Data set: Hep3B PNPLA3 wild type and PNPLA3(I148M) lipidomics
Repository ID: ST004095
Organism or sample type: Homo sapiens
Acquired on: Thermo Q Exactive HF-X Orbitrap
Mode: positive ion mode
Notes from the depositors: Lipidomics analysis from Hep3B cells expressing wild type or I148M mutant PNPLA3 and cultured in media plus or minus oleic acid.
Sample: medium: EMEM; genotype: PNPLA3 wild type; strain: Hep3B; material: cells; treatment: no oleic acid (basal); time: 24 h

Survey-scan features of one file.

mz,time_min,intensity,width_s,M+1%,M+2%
1125.0003,13.50,7.1e5,5,65,-
1326.8620,13.50,6.0e5,6,73,-
1129.9552,13.52,6.2e6,6,79,35
285.2422,13.52,4.2e6,8,20,-
663.6391,13.52,5.6e5,60,-,-
986.7136,13.54,6.5e5,8,48,-
1375.0747,13.55,7.0e5,21,108,48
1097.7667,13.55,6.9e5,6,73,-
605.4539,13.56,6.5e6,11,43,11
1080.7398,13.56,3.8e6,7,59,31
688.5505,13.56,1.6e6,6,50,-
664.4573,13.56,1.4e6,75,-,-
751.5940,13.56,1.1e6,17,-,-
1171.9451,13.56,7.5e5,8,85,-
567.4977,13.56,6.7e5,8,-,-
549.4874,13.59,6.2e6,10,36,10
820.5837,13.59,4.9e6,8,55,-
655.4695,13.59,2.6e6,7,50,27
1205.9863,13.59,1.4e6,6,92,-
719.6496,13.59,6.8e5,19,-,-
651.4497,13.59,5.8e5,10,-,-
1102.7223,13.59,5.7e5,7,102,-
617.5105,13.61,1.9e6,5,44,-
1253.8082,13.61,1.4e6,6,69,35
361.2734,13.61,1.3e6,5,24,-
1151.0155,13.61,1.3e6,7,73,40
662.5349,13.61,9.2e5,5,35,-
713.6555,13.61,7.3e5,67,-,-
718.5741,13.63,5.8e6,19,47,-
1232.0018,13.63,1.4e6,7,91,47
1177.0299,13.63,1.3e6,6,72,-
658.5954,13.63,7.1e5,63,-,-
287.2366,13.63,6.2e5,5,-,-
681.4846,13.64,3.0e6,13,49,23
863.6344,13.64,2.1e6,17,-,-
524.5399,13.64,1.9e6,6,41,-
934.6375,13.64,1.5e6,5,52,-
575.5030,13.66,6.7e6,7,45,12
797.6532,13.66,4.2e6,20,59,16
643.5290,13.66,1.7e6,9,43,-
593.5130,13.66,1.2e6,7,44,-
723.5102,13.66,7.8e5,63,60,-
617.5498,13.66,7.2e5,12,-,-
653.5494,13.66,7.1e5,9,-,-
768.3372,13.66,6.7e5,13,-,-
780.9406,13.66,6.5e5,13,-,-
618.5539,13.66,5.6e5,9,-,-
654.5523,13.66,5.5e5,5,-,-
902.8174,13.66,5.5e5,26,-,-
1208.0024,13.67,6.6e6,6,71,32
665.5111,13.67,6.1e6,12,48,14
702.5416,13.67,3.2e6,11,43,-
780.5515,13.67,1.5e6,47,-,-
1540.1314,13.67,1.1e6,6,98,67
1502.1151,13.67,7.4e5,8,80,52
1376.0769,13.67,5.7e5,9,-,-
888.6474,13.67,5.7e5,22,-,-
1223.9758,13.67,5.5e5,8,-,-
629.5500,13.68,4.2e6,7,54,-
792.5508,13.68,4.0e6,8,46,-
1132.7712,13.68,2.1e6,7,68,27
591.5339,13.68,2.1e6,10,43,-
1258.0185,13.68,9.8e5,8,84,54
1363.0731,13.68,7.5e5,15,-,-
1570.1771,13.68,6.2e5,8,98,-
1582.1763,13.68,5.9e5,9,145,-
1531.1483,13.68,5.4e5,8,102,-
1544.1626,13.70,1.0e6,8,89,-
1389.0892,13.70,8.2e5,10,101,59
1427.1017,13.70,5.8e5,7,-,-
754.5348,13.72,1.5e6,12,52,-
841.6412,13.72,7.7e5,21,-,-
834.5978,13.73,7.3e6,16,50,-
815.6255,13.73,3.1e6,17,-,-
728.5585,13.73,1.8e6,12,55,-
774.5174,13.73,1.1e6,22,-,-
1364.0780,13.73,5.9e5,15,60,-
686.5734,13.75,2.4e6,7,62,-
691.5265,13.75,2.3e6,7,52,11
860.6133,13.75,1.7e6,15,50,-
850.5708,13.75,9.3e5,13,-,-
858.5976,13.75,7.1e5,12,55,-
818.6393,13.75,6.5e5,14,-,-
850.6315,13.76,1.4e6,29,53,25
700.6064,13.76,6.3e5,61,-,-
822.5967,13.77,3.7e6,21,58,-
1176.2092,13.77,1.2e6,9,87,101
819.6391,13.77,6.1e5,13,-,-
771.6363,13.80,1.8e6,22,-,-
644.4943,13.80,1.2e6,330,-,-
1263.8304,13.82,1.8e6,7,79,29
688.5206,13.82,1.0e6,75,-,-
794.6057,13.85,3.2e6,17,51,-
772.6413,13.85,9.9e5,13,-,-
774.5343,13.85,9.8e5,19,-,-
571.4607,13.87,6.7e5,59,-,-
804.5485,13.87,6.4e5,9,54,-
820.6217,13.88,2.4e6,27,-,-
918.6873,13.88,7.3e5,7,57,-
1440.8936,13.88,6.8e5,7,72,44
550.5548,13.90,1.2e6,5,48,-
1106.7558,13.91,2.3e6,8,69,25
842.5909,13.91,1.4e6,12,57,15
1247.3564,13.91,1.3e6,7,101,-
1457.9205,13.91,8.3e5,7,65,35
970.7188,13.91,6.0e5,7,72,-
1123.7820,13.91,5.8e5,7,67,-
824.6154,13.92,3.3e6,17,57,-
1181.0390,13.92,2.6e6,6,75,37
610.5856,13.92,2.5e6,7,28,8
778.5745,13.92,2.1e6,7,48,-
821.6252,13.92,1.4e6,29,-,-
604.5064,13.92,1.1e6,6,42,-
530.5295,13.92,9.1e5,5,37,-
1154.0766,13.92,7.0e5,5,-,-
632.4732,13.94,1.9e6,6,38,-
1207.9954,13.94,1.8e6,7,93,39
1207.0553,13.94,1.2e6,6,64,18
264.2686,13.94,7.5e5,5,-,-
337.2734,13.96,3.3e6,7,23,-
313.2734,13.96,2.3e6,7,-,-
575.5030,13.96,1.8e6,6,43,-
339.2892,13.96,1.8e6,8,23,-
672.5255,13.96,1.0e6,353,-,-
722.5958,13.96,9.1e5,22,-,-
1056.2759,13.96,8.9e5,7,-,-
868.6061,13.96,8.6e5,11,65,-
657.4854,13.97,4.4e6,8,33,13
1234.0179,13.97,2.2e6,7,92,38
601.5189,13.97,1.4e6,7,43,-
1057.2768,13.97,1.0e6,6,75,45
1279.8251,13.97,9.1e5,6,85,55
619.5300,13.97,6.9e5,7,40,-
663.5658,13.99,6.3e5,5,-,-
1260.0338,14.00,1.1e6,7,92,47
720.5895,14.02,6.6e6,24,45,-
1237.8146,14.02,4.0e6,6,76,32
1259.7959,14.02,1.0e6,6,63,-
704.6306,14.02,9.1e5,48,-,-
313.3210,14.02,9.1e5,52,-,-
1118.2427,14.02,6.2e5,8,56,34
527.4345,14.02,6.0e5,61,-,-
271.1514,14.03,7.8e5,32,-,-
1254.8419,14.03,7.1e5,6,68,42
725.6873,14.03,6.4e5,31,60,-
274.2739,14.05,2.3e6,41,-,-
1005.8562,14.05,1.5e6,33,-,-
1027.9127,14.05,1.3e6,32,103,-
1011.9059,14.05,1.1e6,16,73,34
723.6017,14.06,4.0e6,34,52,13
729.6609,14.06,2.1e6,32,43,-
707.6054,14.06,1.8e6,36,51,-
1176.2095,14.06,1.0e6,9,101,-
745.6555,14.08,4.1e6,30,40,11
352.2456,14.09,6.9e5,44,-,-
944.7028,14.11,6.4e5,7,55,-
708.5064,14.11,6.0e5,11,40,-
818.5663,14.13,1.9e6,6,46,10
691.5270,14.13,1.8e6,8,-,-
686.5746,14.13,1.5e6,9,49,16
641.5979,14.13,1.2e6,15,49,-
658.6249,14.13,9.8e5,7,46,-
707.4942,14.13,9.5e5,19,-,-
655.5654,14.14,1.1e6,7,53,-
640.5623,14.14,7.1e5,5,44,-
369.3514,14.16,1.0e6,9,25,-
618.5817,14.16,5.4e5,7,39,-
846.6001,14.17,2.8e6,7,59,-
692.5284,14.17,9.0e5,10,-,-
633.5814,14.17,8.7e5,7,57,-
910.6368,14.17,8.4e5,7,67,35
792.5510,14.19,4.0e6,7,55,-
629.5501,14.19,3.4e6,7,51,11
826.6310,14.19,2.6e6,31,56,-
717.5425,14.19,1.2e6,5,-,-
768.5881,14.19,1.2e6,26,-,-
712.5875,14.19,1.1e6,6,61,-
1540.1316,14.19,9.0e5,5,84,48
772.6211,14.20,1.6e6,30,51,-
1353.8612,14.20,1.0e6,6,81,-
814.5313,14.20,7.2e5,7,36,-
868.1999,14.20,7.1e5,10,71,-
452.3943,14.20,6.1e5,69,-,-
866.2011,14.20,5.9e5,7,82,-
290.2688,14.20,5.7e5,45,-,-
888.6471,14.22,1.5e6,14,63,-
860.6135,14.23,1.1e6,15,59,-
1120.7713,14.23,8.6e5,7,75,33
769.5905,14.23,5.5e5,29,-,-
848.6120,14.25,9.8e5,14,-,-
804.6299,14.25,6.0e5,7,56,-
796.6210,14.26,5.1e6,15,46,-
614.5480,14.26,4.3e6,6,38,9
592.5660,14.26,4.3e6,7,45,-
891.6655,14.26,1.2e6,11,-,-
636.6029,14.26,8.9e5,7,-,-
782.6528,14.26,5.4e5,5,69,-
574.5554,14.28,4.9e6,6,37,10
807.6348,14.28,3.7e6,11,45,15
665.5117,14.28,1.3e6,6,50,-
660.5563,14.28,1.2e6,7,51,-
732.5891,14.28,5.5e5,16,-,-
1165.0295,14.29,8.8e5,4,-,-
818.6025,14.29,6.9e5,9,-,-
1202.0981,14.29,6.5e5,4,48,-
610.5397,14.31,7.4e6,6,38,-
626.5138,14.31,2.3e6,6,48,-
1198.0894,14.31,2.1e6,5,73,40
346.3331,14.31,1.5e6,5,26,-
1229.0628,14.31,6.9e5,5,-,-
781.6196,14.32,7.1e6,11,46,-
605.5840,14.32,5.0e6,5,43,-
820.5841,14.32,4.3e6,6,51,-
1398.1477,14.32,2.0e6,6,76,-
890.6627,14.32,1.7e6,15,-,-
299.2578,14.32,1.6e6,6,-,-
570.5471,14.32,1.5e6,7,57,-
636.5558,14.34,3.2e6,7,43,12
778.6157,14.34,1.8e6,8,57,-
667.5269,14.34,1.2e6,7,46,-
789.5336,14.34,1.1e6,4,-,-
1191.0468,14.34,9.6e5,5,-,-
886.6273,14.34,9.3e5,10,51,-
619.5296,14.34,6.7e5,6,-,-
852.6471,14.34,6.3e5,11,-,-
363.2891,14.34,6.3e5,5,-,-
862.6313,14.35,2.5e6,14,66,-
662.5716,14.35,1.9e6,7,57,-
844.5814,14.35,1.4e6,6,56,-
579.5342,14.35,1.3e6,6,-,-
1372.1327,14.35,1.2e6,5,-,-
806.6372,14.35,1.0e6,7,-,-
681.5809,14.35,9.2e5,7,-,-
938.6764,14.35,8.6e5,6,60,-
1263.8288,14.35,6.7e5,5,-,-
756.6349,14.37,5.7e6,7,53,-
738.6234,14.37,2.0e6,7,42,-
603.4954,14.37,1.5e6,7,-,-
800.5547,14.37,1.4e6,12,63,-
576.5712,14.37,1.2e6,5,-,-
1610.2076,14.37,7.2e5,5,112,-
783.6230,14.37,6.2e5,14,-,-
1424.1631,14.37,6.1e5,5,86,-
683.4979,14.37,6.0e5,6,-,-
760.6744,14.37,5.7e5,9,-,-
214.3459,14.38,1.7e6,27,-,-
598.5402,14.38,1.4e6,8,58,-
325.2734,14.38,6.6e5,8,-,-
631.5655,14.40,2.2e6,10,50,-
629.5074,14.40,8.3e5,16,-,-
1587.2104,14.40,8.2e5,8,-,-
1365.0849,14.40,8.0e5,7,94,-
580.5372,14.40,6.5e5,6,-,-
813.1161,14.40,6.1e5,9,-,-
794.5668,14.41,1.8e6,11,44,-
624.5548,14.41,1.8e6,9,50,-
1391.1022,14.41,1.3e6,9,98,64
852.5865,14.41,1.2e6,12,72,-
1267.8212,14.41,7.7e5,5,94,-
858.6681,14.41,6.4e5,21,-,-
788.7002,14.43,5.6e6,21,-,-
1550.2086,14.43,2.0e6,17,110,55
996.3093,14.43,1.6e6,5,95,91
828.5750,14.43,1.2e6,26,-,-
788.2145,14.43,1.0e6,20,-,-
1417.1148,14.43,9.6e5,11,122,-
850.6255,14.43,6.3e5,12,-,-
833.6509,14.44,6.9e6,21,50,17
792.6278,14.44,3.1e6,20,-,-
788.7753,14.44,1.0e6,17,-,-
1579.2306,14.44,9.7e5,14,-,-
750.5808,14.44,9.4e5,10,-,-
764.5656,14.44,5.8e5,11,-,-
782.1776,14.46,2.8e6,16,-,-
795.1326,14.46,2.8e6,18,-,-
1560.1922,14.46,2.5e6,11,93,65
1602.2381,14.46,2.0e6,10,88,45
796.1481,14.46,1.6e6,7,-,-
783.1712,14.46,1.4e6,16,-,-
1518.1433,14.46,8.7e5,9,113,82
821.4711,14.46,8.0e5,8,-,-
740.6380,14.46,7.5e5,13,-,-
756.4811,14.46,7.2e5,11,-,-
807.8724,14.46,6.8e5,8,-,-
768.7930,14.46,6.1e5,11,-,-
1094.7537,14.46,6.0e5,8,106,-
1508.1604,14.47,1.9e6,12,109,66
1556.1591,14.47,1.4e6,8,-,-
830.6480,14.47,6.9e5,7,-,-
764.6436,14.47,6.3e5,16,-,-
789.7037,14.49,2.7e6,21,-,-
752.5706,14.49,1.1e6,6,-,-
819.5924,14.49,9.8e5,10,-,-
789.0362,14.49,9.1e5,17,-,-
692.5224,14.49,5.8e5,7,-,-
1492.1309,14.50,5.5e6,7,84,38
788.7252,14.50,2.3e6,11,57,-
808.6656,14.50,2.3e6,6,66,-
1514.1114,14.50,9.7e5,3,-,-
936.6508,14.50,8.0e5,7,-,-
784.5206,14.50,6.4e5,4,-,-
758.6051,14.50,6.2e5,16,-,-
789.4850,14.50,6.1e5,16,-,-
1576.2256,14.52,3.4e6,19,129,72
778.5758,14.52,2.4e6,8,68,-
1337.8669,14.53,3.4e6,7,74,32
1354.8914,14.53,2.3e6,7,86,26
818.5914,14.53,1.7e6,16,-,-
659.5974,14.53,1.2e6,8,-,-
1568.1622,14.53,9.8e5,9,83,-
1610.2071,14.53,8.4e5,5,90,-
1598.2013,14.53,7.9e5,8,-,-
1359.8452,14.55,2.0e6,6,78,32
788.5291,14.56,3.5e6,7,59,-
1557.1546,14.56,1.1e6,10,-,-
716.5523,14.56,7.7e5,152,-,-
800.1076,14.58,1.0e6,19,-,-
214.3423,14.58,8.8e5,8,-,-
1172.7631,14.58,6.6e5,6,-,-
1150.7819,14.59,5.2e6,7,62,31
826.5724,14.59,4.2e6,27,53,-
872.5658,14.59,1.1e6,9,-,-
811.1004,14.59,1.0e6,12,-,-
806.5665,14.59,7.2e5,9,-,-
892.6064,14.60,1.3e6,11,53,-
946.5716,14.60,1.0e6,29,-,-
1205.4041,14.60,7.2e5,5,-,-
832.6543,14.62,2.9e6,26,-,-
848.6162,14.62,1.8e6,8,66,-
878.5857,14.62,1.5e6,15,84,-
756.5516,14.62,5.5e5,26,-,-
794.6227,14.64,6.6e5,14,-,-
886.6271,14.64,5.8e5,13,-,-
859.2510,14.65,4.3e6,7,82,61
766.5734,14.65,7.1e5,8,-,-
808.6374,14.67,3.3e6,14,-,-
753.6125,14.67,7.2e5,54,-,-
890.6629,14.67,6.8e5,25,85,-
894.6186,14.67,5.8e5,16,67,-
565.5665,14.69,6.8e6,21,38,9
1584.1945,14.69,7.5e5,9,92,-
807.6347,14.71,7.1e6,14,-,-
804.6338,14.71,1.7e6,7,57,-
782.6529,14.72,2.9e6,6,43,-
227.0702,14.72,1.4e6,303,-,-
818.5641,14.72,9.6e5,6,-,-
655.5651,14.72,8.8e5,7,66,-
1120.7694,14.72,8.0e5,5,-,-
1333.8331,14.74,1.1e6,7,69,-
667.5279,14.75,8.3e5,10,-,-
838.6314,14.77,7.1e6,18,51,-
1311.8512,14.77,2.6e6,6,68,33
482.4050,14.77,1.5e6,425,-,-
1328.8772,14.77,1.3e6,7,87,-
809.6435,14.77,7.4e5,16,-,-
609.6046,14.77,5.5e5,15,-,-
707.6050,14.78,1.7e6,29,-,-
214.3463,14.78,6.7e5,6,-,-
1321.3743,14.80,1.2e6,6,98,100
1251.8297,14.80,1.1e6,7,82,34
840.6464,14.81,5.9e6,32,50,15
988.7298,14.81,9.2e5,9,60,-
788.6617,14.83,2.2e6,9,-,-
844.6067,14.83,1.3e6,15,57,20
602.5482,14.83,8.3e5,9,50,-
562.5561,14.83,6.9e5,8,46,-
1307.8580,14.83,6.1e5,6,95,-
568.5664,14.83,6.0e5,6,51,-
729.6612,14.84,2.1e6,24,-,-
708.6095,14.84,8.9e5,27,33,-
580.5661,14.84,5.7e5,9,-,-
686.5730,14.88,4.0e6,6,48,-
691.5273,14.88,3.1e6,7,55,-
707.4985,14.88,1.8e6,7,54,-
341.3049,14.88,6.0e5,7,-,-
1028.9182,14.89,8.9e5,21,-,-
1130.2944,14.92,7.7e5,7,100,102
730.6604,14.93,9.4e5,26,-,-
776.6162,14.95,4.4e6,24,50,17
1156.7698,14.95,2.3e6,6,66,25
746.6591,14.95,2.0e6,20,-,-
724.6047,14.95,2.0e6,29,32,-
831.6943,14.95,1.3e6,15,51,18
1005.8559,14.95,1.2e6,29,74,-
1027.9130,14.95,1.1e6,24,-,-
1116.7772,14.95,8.8e5,6,41,-
654.5794,14.95,8.1e5,6,47,-
630.6177,14.95,7.8e5,6,41,-
614.5865,14.95,6.9e5,5,40,-
632.5978,14.95,6.4e5,6,38,-
1151.8138,14.97,2.5e6,6,67,27
868.6066,14.97,1.0e6,14,58,-
725.6873,14.97,7.6e5,25,-,-
688.5874,14.98,5.2e6,7,46,13
761.6517,15.00,5.0e6,19,43,11
693.5431,15.00,4.6e6,6,48,12
709.5173,15.00,1.9e6,6,42,17
671.5611,15.00,9.9e5,6,42,-
271.1515,15.00,8.3e5,25,-,-
723.6016,15.01,3.9e6,31,-,-
